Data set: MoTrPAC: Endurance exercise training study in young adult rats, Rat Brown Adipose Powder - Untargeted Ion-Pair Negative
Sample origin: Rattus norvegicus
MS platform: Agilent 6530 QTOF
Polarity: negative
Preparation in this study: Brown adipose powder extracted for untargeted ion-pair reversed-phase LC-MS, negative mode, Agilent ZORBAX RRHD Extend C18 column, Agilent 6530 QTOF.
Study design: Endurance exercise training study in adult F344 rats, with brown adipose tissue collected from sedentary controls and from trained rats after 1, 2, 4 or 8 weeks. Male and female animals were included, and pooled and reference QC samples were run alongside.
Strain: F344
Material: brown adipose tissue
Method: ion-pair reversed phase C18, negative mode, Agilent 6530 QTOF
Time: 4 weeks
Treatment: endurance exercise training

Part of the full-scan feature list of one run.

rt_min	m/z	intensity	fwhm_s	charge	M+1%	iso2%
6.90	734.995	2.6e3	4	-	-	-
6.90	1182.081	2.6e3	4	-	-	-
6.90	426.967	2.4e3	9	-	-	-
6.90	477.003	2.0e3	9	-	-	-
6.97	423.026	9.2e3	13	-	-	-
6.97	462.031	6.5e3	4	-	-	-
6.97	524.004	3.4e3	4	-	-	-
6.97	514.043	2.9e3	4	-	-	-
6.97	110.986	2.5e3	7	-	-	-
6.97	435.954	2.2e3	12	-	-	-
6.97	611.145	2.2e3	13	-	-	-
6.97	562.032	2.1e3	4	-	-	-
6.99	78.960	6.6e3	10	-	-	-
6.99	365.003	3.6e3	9	-	-	-
6.99	465.983	2.2e3	11	-	-	-
6.99	308.929	2.1e3	10	-	-	-
7.00	290.961	4.5e3	9	-	-	-
7.00	296.974	3.0e3	6	-	-	-
7.00	434.949	2.7e3	7	-	-	-
7.00	304.982	2.6e3	6	-	-	-
7.00	446.098	2.4e3	4	-	-	-
7.00	134.895	2.3e3	11	-	-	-
7.02	350.978	7.5e3	12	-	-	-
7.02	253.010	4.9e3	12	-	-	-
7.02	274.992	4.6e3	13	-	-	-
7.02	372.961	4.5e3	7	-	-	-
7.02	255.984	3.9e3	11	-	-	-
7.02	268.975	3.3e3	13	-	-	-
7.02	454.963	2.7e3	10	-	-	-
7.02	335.013	2.6e3	12	-	-	-
7.02	328.998	2.4e3	8	-	-	-
7.04	474.967	3.7e3	15	-	-	-
7.04	99.926	3.6e3	13	-	-	-
7.04	556.972	3.4e3	11	-	-	-
7.04	368.154	3.0e3	14	-	-	-
7.04	390.932	2.9e3	12	-	-	-
7.04	350.108	2.5e3	5	-	-	-
7.04	520.995	2.3e3	6	-	-	-
7.04	242.965	2.1e3	9	-	-	-
7.05	398.982	7.1e3	13	-	-	-
7.05	498.984	6.2e3	12	-	-	-
7.05	229.012	5.2e3	12	-	-	-
7.05	432.981	4.7e3	12	-	-	-
7.05	356.995	4.0e3	12	-	-	-
7.05	282.960	3.3e3	9	-	-	-
7.05	438.995	2.9e3	10	-	-	-
7.05	310.203	2.2e3	15	-	-	-
7.05	472.938	2.1e3	10	-	-	-
7.05	353.953	2.1e3	12	-	-	-
7.05	1051.947	2.0e3	52	-	-	-
7.07	276.942	6.0e3	11	-	-	-
7.07	358.947	4.9e3	12	-	-	-
7.07	100.934	3.9e3	13	-	-	-
7.07	176.988	3.7e3	14	-	-	-
7.07	318.975	3.3e3	13	-	-	-
7.07	311.014	3.0e3	8	-	-	-
7.09	96.970	5.9e3	20	-	-	-
7.09	580.987	3.6e3	10	-	-	-
7.09	514.983	3.5e3	11	-	-	-
7.09	347.012	3.5e3	6	-	-	-
7.09	282.958	3.4e3	10	-	-	-
7.09	598.958	3.2e3	11	-	-	-
7.09	469.029	2.8e3	12	-	-	-
7.09	408.983	2.4e3	10	-	-	-
7.09	562.985	2.3e3	11	-	-	-
7.09	490.985	2.2e3	8	-	-	-
7.09	446.968	2.1e3	11	-	-	-
7.10	305.023	6.8e3	12	-	-	-
7.10	480.985	6.2e3	13	-	-	-
7.10	440.961	4.0e3	10	1	35	-
7.10	115.921	3.9e3	14	-	-	-
7.10	301.976	3.2e3	12	-	-	-
7.10	223.020	3.0e3	11	-	-	-
7.10	662.988	2.2e3	5	-	-	-
7.10	520.986	2.0e3	4	-	-	-
7.10	436.947	1.9e3	5	-	-	-
7.12	340.996	1.0e4	11	-	-	-
7.12	505.001	7.7e3	11	-	-	-
7.12	463.012	7.3e3	10	-	-	-
7.12	132.924	6.6e3	13	-	-	-
7.12	387.026	6.1e3	11	-	-	-
7.12	316.979	6.1e3	13	-	-	-
7.12	416.981	4.8e3	11	-	-	-
7.12	587.004	4.2e3	10	-	-	-
7.12	516.957	4.2e3	12	-	-	-
7.12	482.983	3.6e3	11	-	-	-
7.12	540.970	3.6e3	9	-	-	-
7.12	425.974	3.5e3	9	-	-	-
7.12	456.995	3.4e3	10	-	-	-
7.12	429.014	2.7e3	6	-	-	-
7.12	258.992	2.4e3	11	-	-	-
7.12	237.951	2.2e3	12	-	-	-
7.14	143.992	5.8e3	11	-	-	-
7.14	219.978	5.7e3	10	-	-	-
7.14	522.967	4.0e3	11	-	-	-
7.14	400.978	3.9e3	13	-	-	-
7.14	434.952	3.4e3	12	-	-	-
7.14	119.947	3.3e3	12	-	-	-
7.14	343.970	2.6e3	10	-	-	-
7.14	518.952	2.2e3	11	-	-	-
7.14	476.964	2.1e3	7	-	-	-
7.15	346.297	3.4e3	51	-	-	-
7.15	1108.119	2.9e3	4	1	48	-
7.15	798.028	2.2e3	11	-	-	-
7.17	698.078	9.1e3	10	1	24	-
7.17	576.030	8.5e3	10	1	23	-
7.17	782.060	8.4e3	11	1	34	-
7.17	892.121	7.5e3	7	1	39	-
7.17	468.130	5.6e3	8	-	-	-
7.17	746.109	4.7e3	10	-	-	-
7.17	178.019	4.0e3	5	-	-	-
7.17	1086.137	4.0e3	12	-	-	-
7.17	774.098	3.8e3	9	-	-	-
7.17	969.185	3.2e3	10	-	-	-
7.17	270.932	2.9e3	11	-	-	-
7.17	620.051	2.8e3	9	-	-	-
7.17	718.021	2.4e3	10	-	-	-
7.17	961.090	2.1e3	7	1	66	-
7.19	1012.631	9.3e3	8	-	-	-
7.19	963.151	2.1e3	7	-	-	-
7.19	832.097	2.0e3	7	-	-	-
7.20	612.570	8.2e3	9	-	-	-
7.20	99.118	2.5e3	4	-	-	-
7.22	356.060	6.3e3	5	-	-	-
7.22	319.044	3.8e3	13	-	-	-
7.22	408.012	3.2e3	7	-	-	-
7.22	578.027	3.1e3	10	1	29	-
7.22	681.076	2.8e3	8	-	-	-
7.24	835.119	8.6e3	9	1	25	-
7.24	982.152	4.1e3	8	-	-	-
7.24	559.027	3.7e3	8	2	58	-
7.24	951.605	3.4e3	7	2	65	-
7.24	700.075	3.2e3	9	-	-	-
7.25	1015.638	9.2e3	9	2	91	-
7.25	638.024	8.0e3	11	1	25	-
7.25	1013.132	7.1e3	8	2	65	-
7.25	954.614	5.6e3	9	2	86	-
7.25	603.049	4.3e3	11	-	-	-
7.25	962.597	3.1e3	8	2	71	-
7.25	820.091	3.1e3	11	1	32	-
7.25	965.604	3.0e3	5	2	85	-
7.25	551.045	3.0e3	10	-	-	-
7.25	655.995	2.8e3	11	-	-	-
7.25	778.043	2.7e3	9	-	-	-
7.25	730.086	2.6e3	10	-	-	-
7.25	960.593	2.2e3	6	-	-	-
7.25	902.089	2.0e3	10	-	-	-
7.27	726.041	5.4e3	5	1	35	-
7.27	119.947	4.8e3	5	-	-	-
7.27	673.093	4.8e3	9	2	51	-
7.27	1023.619	4.2e3	8	2	90	-
7.27	802.028	3.5e3	7	1	53	-
7.27	1065.128	3.3e3	4	-	-	-
7.27	856.097	3.0e3	7	-	-	-
7.27	800.025	2.4e3	5	-	-	-
7.27	766.085	2.3e3	10	-	-	-
7.27	1087.133	2.1e3	7	-	-	-
7.27	1026.627	2.1e3	5	2	87	-
7.27	829.081	2.0e3	10	-	-	-
7.29	805.034	2.1e3	7	-	-	-
7.30	328.059	3.4e3	16	-	-	-
7.30	1108.116	2.7e3	7	-	-	-
7.32	385.038	3.3e3	8	-	-	-
7.32	237.952	2.8e3	12	-	-	-
7.32	255.985	2.2e3	6	-	-	-
7.32	1127.088	2.2e3	5	-	-	-
7.32	1023.101	2.2e3	6	-	-	-
7.32	239.946	2.2e3	12	-	-	-
7.32	1029.117	2.1e3	8	-	-	-
7.34	219.978	8.5e3	14	-	-	-
7.34	426.028	4.7e3	12	-	-	-
7.34	645.097	4.0e3	6	-	-	-
7.34	420.017	3.0e3	8	-	-	-
7.34	483.963	2.6e3	13	-	-	-
7.34	222.953	2.6e3	12	-	-	-
7.34	1105.106	2.0e3	5	-	-	-
7.35	407.022	8.3e3	7	-	-	-
7.35	404.047	6.6e3	8	1	19	-
7.35	344.027	3.8e3	9	-	-	-
7.35	502.014	3.7e3	8	-	-	-
7.35	201.906	2.1e3	37	-	-	-
7.35	519.934	2.1e3	11	-	-	-
7.37	429.010	3.6e3	13	-	-	-
7.37	421.970	3.3e3	10	-	-	-
7.37	501.959	2.3e3	11	-	-	-
7.39	100.934	4.8e3	31	-	-	-
7.39	508.031	2.8e3	11	-	-	-
7.39	259.021	2.6e3	11	-	-	-
7.39	628.993	2.5e3	8	-	-	-
7.39	319.958	2.3e3	30	-	-	-
7.40	480.985	8.1e3	11	-	-	-
7.40	383.984	3.6e3	13	-	-	-
7.40	604.972	2.5e3	12	-	-	-
7.40	638.969	2.1e3	13	-	-	-
7.40	364.962	2.0e3	10	-	-	-
7.42	498.984	7.6e3	15	-	-	-
7.42	316.979	6.8e3	34	-	-	-
7.42	358.949	5.2e3	15	-	-	-
7.42	347.011	4.9e3	9	-	-	-
7.42	598.958	4.3e3	11	-	-	-
